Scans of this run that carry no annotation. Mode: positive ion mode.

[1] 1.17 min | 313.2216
107.062 24
109.047 100
111.047 26
113.105 37
121.046 36
122.866 25
125.125 36
133.068 37
134.092 34
145.117 37
151.037 28
163.098 36
165.061 45
167.022 23
206.992 52
219.184 42
234.147 40
237.287 22
239.081 52
251.029 24
251.779 30
251.944 34
253.014 44
257.264 64
265.910 66
269.102 28
271.996 27
276.085 27
277.142 38
280.928 31
286.111 22
292.955 84
293.185 47
294.093 29
295.021 51
299.959 39

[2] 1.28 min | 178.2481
158.874 100

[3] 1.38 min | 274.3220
211.070 9
215.053 5
229.028 17
239.024 100
242.022 50
243.070 5
256.032 9
257.051 9

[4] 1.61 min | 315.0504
109.079 7
123.132 12
133.158 5
257.243 7
279.008 5
296.116 7
296.991 100
297.982 14

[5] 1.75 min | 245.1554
103.022 10
120.081 100
121.020 5
121.990 4
131.147 9
135.085 6
145.084 10
151.070 34
161.084 10
171.147 19
172.084 17
173.022 11
175.021 21
182.998 13
183.150 7
184.926 6
186.150 70
187.210 11
189.060 6
189.897 6
196.240 10
196.992 8
199.052 21
200.033 7
200.896 5
202.116 6
215.122 18
215.177 5
216.053 9
217.059 75
219.865 8
225.099 9
226.083 13
227.056 40
228.208 5
229.865 5

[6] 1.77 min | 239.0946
107.132 5
108.022 4
122.116 4
133.090 6
137.053 5
159.144 4
169.052 9
176.991 5
177.897 5
179.082 15
189.022 5
193.237 4
195.038 8
203.084 5
205.012 8
211.002 100
213.781 9
218.772 6
219.165 42
220.074 9
220.990 6
226.053 4
228.232 11

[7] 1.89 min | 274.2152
144.123 4
145.036 7
159.051 5
167.093 7
201.004 8
202.089 5
202.980 9
208.180 6
211.072 15
212.064 6
215.061 6
217.148 8
226.972 14
229.040 25
229.872 11
239.025 100
240.044 18
242.008 81
243.033 18
245.107 13
246.043 9
253.919 16
255.065 12
256.065 17
257.019 51

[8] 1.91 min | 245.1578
102.084 21
120.051 96
121.014 16
146.115 8
149.084 7
151.101 18
153.083 6
153.897 9
154.091 8
159.210 6
169.084 11
173.054 8
177.115 9
186.235 64
186.946 31
189.178 29
199.139 9
199.959 14
200.959 11
201.959 7
203.130 7
214.178 11
215.065 7
216.085 8
217.118 100
224.853 7
226.029 32
226.966 38
227.945 11

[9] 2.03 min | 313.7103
109.093 34
123.150 49
133.084 87
137.171 30
138.099 56
139.072 40
141.131 37
145.005 54
149.018 22
151.143 62
175.084 22
183.136 27
184.089 22
187.991 31
188.928 33
207.050 33
214.070 40
217.929 23
239.101 64
252.984 32
257.180 70
265.991 22
270.011 24
273.928 23
277.066 62
277.346 22
278.041 23
285.960 31
286.862 43
290.303 30
294.112 85
295.110 100
296.200 56
297.011 69
297.232 33
301.078 37

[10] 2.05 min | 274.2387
144.097 31
163.038 12
171.092 12
175.041 9
176.857 6
187.197 12
189.053 18
190.047 7
199.024 75
199.989 21
201.028 21
202.979 17
205.021 10
208.114 18
210.999 9
211.217 9
212.960 6
214.982 26
215.905 13
224.990 8
225.928 9
227.057 100
228.156 11
229.000 26
238.988 100
239.082 15
240.050 44
242.011 97
242.992 12
243.928 6
245.053 58
246.078 6
254.052 23
255.006 70
256.065 32
257.040 91

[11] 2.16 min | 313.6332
122.077 18
123.115 30
133.129 59
137.077 100
145.016 26
155.022 22
165.022 13
166.053 20
170.985 17
172.169 35
177.166 19
182.866 24
200.165 17
221.190 24
224.210 23
238.097 23
238.741 17
239.088 35
243.178 16
251.935 19
256.308 13
257.152 74
257.303 24
266.072 46
270.866 22
271.979 25
283.910 78
285.198 16
289.272 35
293.928 13
294.984 19
295.238 35
295.991 25
303.022 25
308.801 14
312.085 13

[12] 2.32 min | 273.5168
187.064 9
199.002 9
215.048 23
227.016 72
228.035 11
245.028 100
245.978 13
255.015 15

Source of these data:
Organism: Fungi
MS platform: amaZon X
Preparation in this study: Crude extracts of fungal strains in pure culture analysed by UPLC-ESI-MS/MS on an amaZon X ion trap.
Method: UPLC-ESI-MS/MS, amaZon X
Setting: root endosphere isolate
Material: crude extract of pure fungal culture
Project: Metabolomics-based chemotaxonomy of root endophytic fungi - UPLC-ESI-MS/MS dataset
